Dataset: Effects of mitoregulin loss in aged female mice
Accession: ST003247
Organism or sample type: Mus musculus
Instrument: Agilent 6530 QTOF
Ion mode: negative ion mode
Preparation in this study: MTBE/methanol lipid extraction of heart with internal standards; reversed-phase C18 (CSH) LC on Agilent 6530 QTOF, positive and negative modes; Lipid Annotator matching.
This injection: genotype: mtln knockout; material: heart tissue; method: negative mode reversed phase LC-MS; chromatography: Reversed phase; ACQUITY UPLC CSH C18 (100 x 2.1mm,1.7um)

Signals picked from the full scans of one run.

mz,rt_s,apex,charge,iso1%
786.5,387,2.2e5,1,45
850.6,387,5.1e4,1,43
824.5,387,9.2e3,1,45
1574.0,387,2.1e3,1,99
900.6,387,2.0e3,1,55
1592.1,387,1.2e3,1,116
834.6,387,8.5e2,1,58
763.6,389,7.0e2,-,-
795.5,389,6.6e2,1,50
970.7,389,5.8e2,1,66
876.6,390,5.9e3,1,48
736.5,390,1.3e3,1,44
862.6,391,3.7e3,1,51
718.5,391,1.3e3,1,52
745.5,392,6.3e4,1,34
858.6,394,2.3e3,1,49
826.6,395,6.8e4,1,40
491.4,398,1.0e3,1,38
812.5,399,6.0e3,1,46
860.6,399,8.4e2,1,58
762.5,400,1.2e4,1,46
736.5,400,2.5e3,1,38
838.6,401,1.3e3,1,47
773.5,401,3.9e3,-,-
820.5,401,8.8e2,1,64
747.6,403,5.7e4,1,38
788.5,403,1.2e4,1,43
774.5,403,7.3e3,1,46
733.5,403,7.9e2,1,44
740.5,403,3.6e4,1,35
849.6,403,1.2e3,-,-
1553.1,404,2.7e3,1,98
1189.8,405,6.4e2,1,88
850.6,406,1.1e6,1,55
1656.1,406,6.9e4,1,106
853.6,406,2.7e4,1,14
915.6,407,1.1e3,1,63
918.5,407,6.7e2,-,-
1576.1,409,1.1e3,1,105
1682.1,411,3.1e3,1,115
